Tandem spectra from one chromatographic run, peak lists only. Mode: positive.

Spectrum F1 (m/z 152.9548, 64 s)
++++, over 50%: 116.932 134.943 | +++, 20 to 50%: 142.984 135.941 124.016 136.107 152.955 151.131 100.954 | ++, 5 to 20%: 136.940 112.951

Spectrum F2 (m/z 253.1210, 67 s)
++++, over 50%: 120.081 234.946 198.935 198.918 236.953 218.936 121.086 200.930 | +++, 20 to 50%: 185.932 145.960 165.962 179.997 222.047 232.930 103.059 183.951 191.948 137.967

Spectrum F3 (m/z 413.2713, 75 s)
++++, over 50%: 370.889 334.863 359.240 368.890 372.881 314.855 | +++, 20 to 50%: 144.066 283.910 260.996 293.875 326.926 387.351 206.928 350.877 247.883 292.910 273.844 321.349

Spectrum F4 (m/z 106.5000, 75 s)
++++, over 50%: 97.993 99.927

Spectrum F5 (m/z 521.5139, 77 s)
++++, over 50%: 451.493 378.879 498.497 507.507 337.896 480.491 406.874 400.859 442.842 498.654 377.981 488.506 231.066 481.319 427.836 358.008 424.487 277.193

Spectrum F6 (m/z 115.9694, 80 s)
++++, over 50%: 107.463 106.516 97.989 110.961 104.963

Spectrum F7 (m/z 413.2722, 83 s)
++++, over 50%: 370.885 334.866 316.858 352.862 352.893 368.886 375.377 | +++, 20 to 50%: 296.901 260.963 306.352 339.897 316.944 330.974 284.984 317.862 314.215 383.869 238.922

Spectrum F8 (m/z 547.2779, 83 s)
++++, over 50%: 173.131 | +++, 20 to 50%: 399.139 329.148 503.224 329.199 382.817 477.828 409.343 498.489 329.289 476.294 485.752 128.987 213.090 241.079 413.873 399.338 258.126

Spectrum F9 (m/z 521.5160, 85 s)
++++, over 50%: 498.507 442.501 507.501 374.395 450.848 461.837 489.994 471.982 441.290 451.517 440.516 | +++, 20 to 50%: 455.011 395.480 452.502 387.473 412.863 453.819 433.494

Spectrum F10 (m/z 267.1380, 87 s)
++++, over 50%: 152.956 120.081 134.944 180.948 | +++, 20 to 50%: 188.973 123.918 141.943 150.068 248.915 226.988 174.896 204.898 239.937 236.951 173.947 180.967 234.955 176.096

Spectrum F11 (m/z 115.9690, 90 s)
++++, over 50%: 98.957

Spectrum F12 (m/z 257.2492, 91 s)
++++, over 50%: 214.926 234.943 140.919 216.933 200.927 209.934 237.126 148.937 194.913 237.947 196.960 204.943 101.953 161.966 175.948 203.947 115.966 171.057

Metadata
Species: Homo sapiens
Instrument: maXis
Sample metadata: material: sputum; extract: ethyl acetate then methanol; method: Bruker maXis qTOF, positive mode, LC-MS/MS; clinical group: cystic fibrosis
Study: CF Sputum Samples Exacerbation Longitudinal
